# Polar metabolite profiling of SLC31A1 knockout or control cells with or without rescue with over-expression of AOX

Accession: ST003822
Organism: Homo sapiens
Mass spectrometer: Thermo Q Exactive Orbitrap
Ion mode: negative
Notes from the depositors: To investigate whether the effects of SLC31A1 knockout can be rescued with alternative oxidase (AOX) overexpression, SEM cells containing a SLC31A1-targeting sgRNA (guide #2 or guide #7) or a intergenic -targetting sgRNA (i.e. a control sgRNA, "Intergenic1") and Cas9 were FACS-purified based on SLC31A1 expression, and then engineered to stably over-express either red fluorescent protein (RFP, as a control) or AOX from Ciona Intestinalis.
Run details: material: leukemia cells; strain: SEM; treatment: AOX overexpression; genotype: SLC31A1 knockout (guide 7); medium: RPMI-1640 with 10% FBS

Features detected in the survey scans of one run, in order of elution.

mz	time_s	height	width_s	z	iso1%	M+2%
318.016	622	2.4e5	9	-	-	-
187.025	622	2.3e5	24	-	-	-
275.022	622	2.2e5	9	-	-	-
355.016	622	1.7e5	10	-	-	-
114.020	622	1.3e5	56	-	-	-
349.041	622	1.0e5	6	-	-	-
329.052	622	9.7e4	15	-	-	-
396.032	622	9.4e4	17	-	-	-
365.017	622	8.6e4	12	-	-	-
247.027	622	8.6e4	9	-	-	-
261.110	622	8.2e4	6	-	-	-
144.030	622	8.0e4	9	-	-	-
279.073	624	9.0e4	21	-	-	-
273.073	624	7.8e5	11	-	-	-
461.058	624	7.6e5	12	-	-	-
333.060	624	6.7e5	11	-	-	-
295.068	624	6.7e5	17	-	-	-
78.959	624	6.4e5	15	-	-	-
243.063	624	2.8e5	13	-	-	-
356.063	624	1.4e5	10	-	-	-
194.947	624	1.2e5	12	-	-	-
312.061	624	1.2e5	6	-	-	-
271.046	624	9.3e4	16	-	-	-
231.015	624	8.0e4	12	-	-	-
259.023	625	2.5e5	12	-	-	-
257.982	625	4.4e5	3	-	-	-
381.049	625	2.8e5	7	-	-	-
133.009	625	1.8e5	9	-	-	-
112.999	625	1.4e5	127	-	-	-
176.936	625	1.2e5	11	-	-	-
112.004	625	9.0e4	35	-	-	-
133.055	625	8.7e4	9	-	-	-
304.062	625	8.2e4	6	-	-	-
259.985	625	8.2e4	5	-	-	-
367.070	625	8.0e4	6	-	-	-
88.988	627	9.1e5	33	-	-	-
345.059	627	5.6e5	12	-	-	-
391.033	627	5.2e5	3	-	-	-
361.022	627	5.0e5	5	-	-	-
367.053	627	4.5e5	18	1	16	-
309.047	627	2.8e5	13	-	-	-
259.046	627	2.3e5	15	-	-	-
462.061	627	1.6e5	11	-	-	-
305.033	627	1.6e5	9	-	-	-
175.033	627	1.4e5	21	-	-	-
390.037	627	1.3e5	3	-	-	-
317.033	627	1.3e5	4	-	-	-
389.074	627	1.2e5	27	-	-	-
296.071	627	1.0e5	11	-	-	-
509.060	627	1.0e5	16	-	-	-
360.026	627	1.0e5	5	-	-	-
351.058	627	8.7e4	6	-	-	-
174.013	627	8.5e4	11	-	-	-
274.077	627	8.5e4	15	-	-	-
384.083	627	7.6e4	11	-	-	-
303.036	628	8.2e5	14	-	-	-
507.044	628	2.1e5	5	-	-	-
235.046	628	1.8e5	21	-	-	-
333.028	628	1.5e5	11	-	-	-
365.054	628	1.2e5	8	-	-	-
161.046	628	1.0e6	14	-	-	-
380.065	628	9.3e5	26	1	15	-
348.026	628	4.5e5	12	-	-	-
537.054	628	3.7e5	6	1	23	-
521.115	628	1.9e5	18	1	28	-
421.063	628	1.8e5	15	-	-	-
290.100	628	1.8e5	21	-	-	-
481.065	628	1.8e5	12	-	-	-
347.003	628	1.8e5	6	-	-	-
465.090	628	1.5e5	14	1	45	-
493.064	628	1.5e5	12	-	-	-
536.058	628	1.4e5	6	-	-	-
426.042	628	9.5e4	6	-	-	-
213.041	628	9.5e4	14	-	-	-
522.977	628	9.2e4	8	-	-	-
102.020	628	8.7e4	23	-	-	-
237.026	628	8.4e4	12	-	-	-
437.076	628	8.4e4	9	-	-	-
463.056	628	8.3e4	10	-	-	-
264.073	628	7.6e4	8	-	-	-
523.071	628	7.5e4	12	-	-	-
263.944	628	7.4e4	17	-	-	-
539.070	630	9.8e4	14	-	-	-
168.991	630	1.4e6	12	-	-	-
275.041	630	6.6e5	12	1	14	15
125.025	630	2.6e5	15	-	-	-
365.074	630	2.0e5	12	-	-	-
379.069	630	1.8e5	23	-	-	-
239.078	630	1.8e5	9	-	-	-
249.062	630	1.8e5	15	-	-	-
257.031	630	1.7e5	17	-	-	-
215.033	630	1.6e5	11	-	-	-
395.064	630	1.4e5	6	-	-	-
159.030	630	1.3e5	20	-	-	-
129.092	630	9.4e4	12	-	-	-
323.063	631	8.5e5	28	1	15	2
279.036	631	2.3e5	21	-	-	-
579.104	631	1.9e5	11	-	-	-
304.040	631	9.8e4	15	-	-	-
357.047	631	8.6e4	14	-	-	-
392.016	632	1.3e6	7	-	-	-
377.014	632	1.2e6	12	1	13	-
88.988	632	1.0e6	5	-	-	-
326.975	632	1.5e5	9	-	-	-
185.987	632	1.1e5	33	-	-	-
156.001	632	9.4e4	11	-	-	-
108.992	632	8.7e4	27	-	-	-
519.100	632	8.1e4	23	-	-	-
529.069	632	8.1e4	11	-	-	-
272.041	632	7.5e4	8	-	-	-
197.997	633	2.2e5	26	-	-	-
154.996	633	1.3e5	6	-	-	-
198.061	633	9.5e4	18	-	-	-
328.938	633	9.2e4	11	-	-	-
248.050	633	8.5e4	5	-	-	-
185.082	633	7.9e4	9	-	-	-
154.048	633	7.8e4	8	-	-	-
135.021	635	2.0e5	8	-	-	-
153.990	635	1.6e5	11	-	-	-
222.062	635	1.5e5	12	-	-	-
207.093	635	1.1e5	17	-	-	-
364.053	635	9.4e4	20	-	-	-
599.112	635	8.3e4	23	-	-	-
667.026	635	7.6e4	17	-	-	-
135.024	636	1.5e6	6	-	-	-
135.023	636	7.1e5	11	-	-	-
135.073	636	6.1e5	5	-	-	-
279.053	636	4.8e5	15	-	-	-
422.993	636	3.5e5	29	-	-	-
422.999	636	2.5e5	6	-	-	-
338.074	636	1.8e5	9	-	-	-
452.993	636	1.7e5	15	-	-	-
105.758	636	1.2e5	20	-	-	-
266.088	636	1.2e5	12	-	-	-
531.084	636	1.1e5	15	-	-	-
634.048	636	9.3e4	9	-	-	-
449.075	636	9.1e4	6	-	-	-
97.030	636	8.3e4	15	-	-	-
476.074	636	7.7e4	8	-	-	-
459.001	637	1.7e5	20	1	18	-
437.020	638	1.7e6	20	-	-	-
261.025	638	8.0e5	11	1	14	-
247.046	638	6.0e5	15	-	-	-
332.063	638	4.8e5	14	-	-	-
207.025	638	3.4e5	12	-	-	-
467.086	638	2.5e5	18	1	25	-
74.001	638	1.7e5	15	-	-	-
647.007	638	1.7e5	8	1	15	-
182.997	638	1.7e5	12	-	-	-
143.072	638	1.5e5	11	-	-	-
424.055	638	1.5e5	9	-	-	-
521.059	638	1.2e5	9	-	-	-
262.057	638	1.2e5	10	-	-	-
185.112	638	1.1e5	6	-	-	-
127.999	638	8.4e4	12	-	-	-
135.025	639	1.4e6	11	-	-	-
217.036	639	1.4e6	15	-	-	-
135.045	639	2.5e5	8	-	-	-
135.014	639	2.4e5	9	-	-	-
111.020	639	1.9e5	451	-	-	-
86.001	639	9.8e4	8	-	-	-
336.058	639	8.4e4	15	-	-	-
573.106	639	7.8e4	18	-	-	-
228.985	639	7.7e4	5	-	-	-
257.982	640	2.1e5	3	-	-	-
422.964	640	2.1e5	29	1	20	-
438.023	640	2.0e5	18	1	33	-
135.034	641	1.4e6	18	-	-	-
228.997	641	6.5e5	21	-	-	-
365.086	641	5.4e5	20	1	14	-
157.012	641	4.8e5	21	-	-	-
416.041	641	4.0e5	15	1	40	-
273.025	641	3.7e5	20	1	12	-
438.982	641	2.7e5	14	1	21	-
195.051	641	2.4e5	17	-	-	-
135.042	641	2.2e5	5	-	-	-
497.056	641	2.1e5	11	-	-	-
197.009	641	1.5e5	17	-	-	-
210.023	641	9.7e4	9	-	-	-
423.254	641	8.9e4	16	-	-	-
152.036	641	8.8e4	6	-	-	-
248.078	641	7.7e4	5	-	-	-
456.994	642	8.1e5	21	1	21	-
135.037	642	6.0e5	12	-	-	-
135.071	642	5.7e5	17	-	-	-
307.048	642	4.5e5	17	-	-	-
423.053	642	3.9e5	15	-	-	-
207.025	642	3.6e5	12	-	-	-
534.969	642	2.0e5	14	1	33	-
218.039	642	1.8e5	11	-	-	-
247.027	642	8.5e4	6	-	-	-
438.094	642	7.4e4	3	-	-	-
311.063	643	9.1e5	17	-	-	-
134.988	644	6.0e5	11	-	-	-
71.014	644	3.4e5	6	-	-	-
289.033	644	2.8e5	14	-	-	-
571.092	644	2.2e5	12	-	-	-
291.036	644	1.9e5	47	-	-	-
171.103	644	1.4e5	493	-	-	-
445.063	644	1.0e5	14	-	-	-
422.793	644	8.7e4	11	-	-	-
593.075	644	8.0e4	23	-	-	-
87.009	645	8.6e5	14	-	-	-
378.037	645	8.0e5	27	-	-	-
362.042	645	5.7e5	22	-	-	-
364.072	645	2.9e5	21	-	-	-
207.005	645	2.8e5	8	-	-	-
146.046	645	2.0e5	8	-	-	-
312.066	645	1.4e5	15	-	-	-
118.030	645	1.1e5	48	-	-	-
189.052	645	1.1e5	15	-	-	-
143.035	645	9.9e4	9	-	-	-
114.056	645	8.5e4	23	-	-	-
142.014	645	8.2e4	11	-	-	-
385.026	645	8.0e4	3	-	-	-
368.009	645	7.4e4	11	-	-	-
505.989	647	8.7e5	18	1	16	-
351.038	647	7.4e5	34	-	-	-
527.958	647	2.7e5	19	-	-	-
350.042	647	2.2e5	27	-	-	-
317.052	647	1.5e5	16	-	-	-
153.019	647	1.5e5	11	-	-	-
527.069	647	1.5e5	20	-	-	-
134.985	647	1.3e5	6	-	-	-
306.052	647	1.2e5	21	-	-	-
578.961	647	1.2e5	14	-	-	-
439.092	648	1.0e5	9	-	-	-
78.959	648	3.2e5	18	-	-	-
282.021	648	2.3e5	9	2	22	-
176.020	648	2.0e5	11	-	-	-
104.035	648	1.7e5	12	-	-	-
135.019	648	1.3e5	6	-	-	-
381.038	648	1.2e5	18	-	-	-
130.015	648	1.1e5	11	-	-	-
172.025	648	9.7e4	21	-	-	-
439.074	648	8.6e4	15	-	-	-
611.021	648	7.4e4	8	-	-	-
135.073	650	3.7e5	8	-	-	-
71.014	650	3.2e5	11	-	-	-
364.042	650	2.8e5	19	-	-	-
263.476	650	2.7e5	16	-	-	-
323.030	650	1.6e5	12	-	-	-
353.010	650	1.3e5	11	-	-	-
261.073	650	1.1e5	12	-	-	-
539.126	650	9.0e4	32	1	15	-
352.042	650	8.9e4	29	-	-	-
157.051	650	8.3e4	8	-	-	-
242.177	650	7.3e4	12	-	-	-
317.016	651	2.3e5	12	1	28	-
462.061	651	8.8e4	20	-	-	-
291.084	651	4.6e5	32	-	-	-
175.036	651	4.4e5	5	-	-	-
249.026	651	1.6e5	11	-	-	-
143.072	651	1.3e5	221	-	-	-
140.035	651	1.2e5	33	-	-	-
381.048	651	1.2e5	14	-	-	-
185.987	651	1.0e5	18	-	-	-
268.040	651	9.6e4	5	-	-	-
185.009	651	8.8e4	8	-	-	-
135.037	653	6.1e5	6	-	-	-
129.056	653	1.4e5	307	-	-	-
134.047	653	1.2e5	21	-	-	-
263.977	653	9.4e4	12	-	-	-
528.960	653	9.2e4	17	-	-	-
129.039	653	8.1e4	6	-	-	-
130.088	653	7.7e4	6	-	-	-
461.058	654	4.9e5	15	-	-	-
254.992	654	1.9e5	11	-	-	-
289.116	654	1.9e5	11	1	18	-
169.014	654	1.3e5	18	-	-	-
129.092	654	1.3e5	27	-	-	-
543.095	654	1.3e5	11	1	36	-
157.087	654	1.3e5	75	-	-	-
633.002	654	1.2e5	15	1	13	-
234.062	654	1.0e5	8	-	-	-
171.067	654	8.8e4	6	-	-	-
179.020	654	8.7e4	12	-	-	-
230.025	654	8.1e4	4	-	-	-
176.040	654	8.1e4	9	-	-	-
292.087	654	7.7e4	20	-	-	-
362.052	655	9.4e5	12	-	-	-
132.030	656	1.6e6	11	-	-	-
335.074	656	1.0e6	12	1	10	4
309.047	656	9.2e5	17	1	12	-
135.025	656	6.5e5	15	-	-	-
275.041	656	5.8e5	18	1	10	-
108.004	656	3.1e5	95	-	-	-
391.033	656	2.3e5	6	-	-	-
483.044	656	2.2e5	12	-	-	-
199.171	656	1.8e5	449	-	-	-
570.074	656	1.4e5	12	-	-	-
189.022	656	1.3e5	27	-	-	-
123.056	656	1.0e5	29	-	-	-
159.030	656	9.2e4	35	-	-	-
116.983	656	7.7e4	9	-	-	-
390.037	656	7.4e4	5	-	-	-
241.012	657	4.3e5	9	1	10	-
175.036	657	1.4e6	11	-	-	-
197.977	657	2.3e5	18	-	-	-
477.069	657	2.0e5	13	-	-	-
88.040	657	1.2e5	17	-	-	-
154.995	657	1.2e5	14	-	-	-
338.967	657	1.1e5	10	-	-	-
239.004	657	1.1e5	23	-	-	-
355.053	657	1.0e5	25	-	-	-
172.958	657	9.2e4	11	-	-	-
198.062	657	9.2e4	18	-	-	-
139.004	657	9.1e4	8	-	-	-
135.945	657	7.5e4	8	-	-	-
87.009	659	7.2e5	5	-	-	-
281.052	659	3.5e5	30	-	-	-
299.042	659	2.7e5	11	1	22	-
197.996	659	2.4e5	38	-	-	-
505.085	659	2.3e5	17	-	-	-
319.045	659	2.0e5	17	-	-	-
154.003	659	1.8e5	17	-	-	-
329.052	659	1.5e5	14	-	-	-
363.057	659	1.3e5	24	-	-	-
201.052	659	1.3e5	15	-	-	-
185.082	659	1.0e5	15	-	-	-
380.093	659	9.8e4	30	-	-	-
348.058	659	8.1e4	5	-	-	-
451.074	660	8.8e5	16	1	18	-
263.041	660	3.6e5	19	1	16	-
108.004	660	3.6e5	20	-	-	-
134.989	660	3.1e5	11	-	-	-
71.014	660	2.7e5	14	-	-	-
357.047	660	2.0e5	10	1	29	-
479.105	660	1.9e5	26	-	-	-
395.028	660	1.6e5	23	-	-	-
417.069	660	1.5e5	22	-	-	-
201.004	660	1.3e5	8	-	-	-
313.021	660	8.7e4	12	-	-	-
84.009	660	8.2e4	8	-	-	-
353.054	660	7.4e4	9	-	-	-
379.089	661	2.8e5	84	-	-	-
135.025	662	4.5e5	21	-	-	-
197.994	662	2.3e5	18	-	-	-
206.031	662	1.2e5	18	-	-	-
185.112	662	1.0e5	29	-	-	-
177.041	662	9.6e4	21	-	-	-
259.023	662	9.1e4	7	-	-	-
435.115	662	9.1e4	26	-	-	-
556.087	662	7.4e4	6	-	-	-
99.009	663	8.1e5	6	-	-	-
433.063	663	2.1e5	18	1	23	-
367.053	663	2.0e5	34	1	8	-
107.991	663	9.4e4	17	-	-	-
343.078	663	7.4e4	14	-	-	-
368.978	665	1.3e5	11	1	12	-
285.073	665	1.1e5	9	-	-	-
205.036	665	1.0e5	8	-	-	-
101.061	665	9.1e4	15	-	-	-
319.068	665	7.6e4	38	-	-	-
135.945	665	7.5e4	15	-	-	-
334.011	666	1.2e6	8	-	-	-
343.032	666	3.7e5	19	1	21	-
342.077	666	3.3e5	13	-	-	-
303.084	666	3.3e5	11	1	19	-
72.993	666	3.2e5	23	-	-	-
557.083	666	2.2e5	13	1	23	-
221.031	666	1.1e5	6	-	-	-
245.994	666	9.7e4	8	-	-	-
246.991	668	3.9e5	7	1	12	-
263.022	668	2.9e5	10	-	-	-
88.988	668	1.6e6	8	-	-	-
149.009	668	7.8e5	14	-	-	-
468.067	668	2.4e5	9	-	-	-
184.986	668	2.2e5	17	-	-	-
365.018	668	1.6e5	8	-	-	-
439.074	668	9.4e4	21	-	-	-
280.961	668	7.5e4	8	-	-	-
291.017	669	2.2e5	15	1	8	-
235.046	669	1.9e5	19	-	-	-
99.009	669	9.7e5	267	-	-	-
157.012	669	3.2e5	17	-	-	-
257.982	669	3.0e5	3	-	-	-
295.031	669	1.3e5	5	-	-	-
150.002	669	1.1e5	30	-	-	-
152.036	669	8.7e4	9	-	-	-
174.041	669	8.5e4	23	-	-	-
541.085	669	8.5e4	26	-	-	-
441.091	669	7.8e4	18	-	-	-
406.044	669	7.8e4	10	-	-	-
322.046	669	7.7e4	12	-	-	-
402.012	671	1.3e6	15	1	12	-
197.997	671	2.7e5	18	-	-	-
119.035	671	1.2e5	11	-	-	-
172.958	671	9.0e4	8	-	-	-
144.031	671	7.5e4	6	-	-	-
135.036	673	3.1e5	12	-	-	-
265.057	673	2.9e5	15	1	16	-
154.996	673	2.1e5	11	-	-	-
426.070	673	1.6e5	29	-	-	-
365.073	673	1.5e5	99	-	-	-
157.014	673	1.0e5	20	-	-	-
116.983	673	9.5e4	9	-	-	-
153.019	673	9.3e4	9	-	-	-
303.017	673	8.8e4	6	-	-	-
404.029	673	7.7e4	22	-	-	-
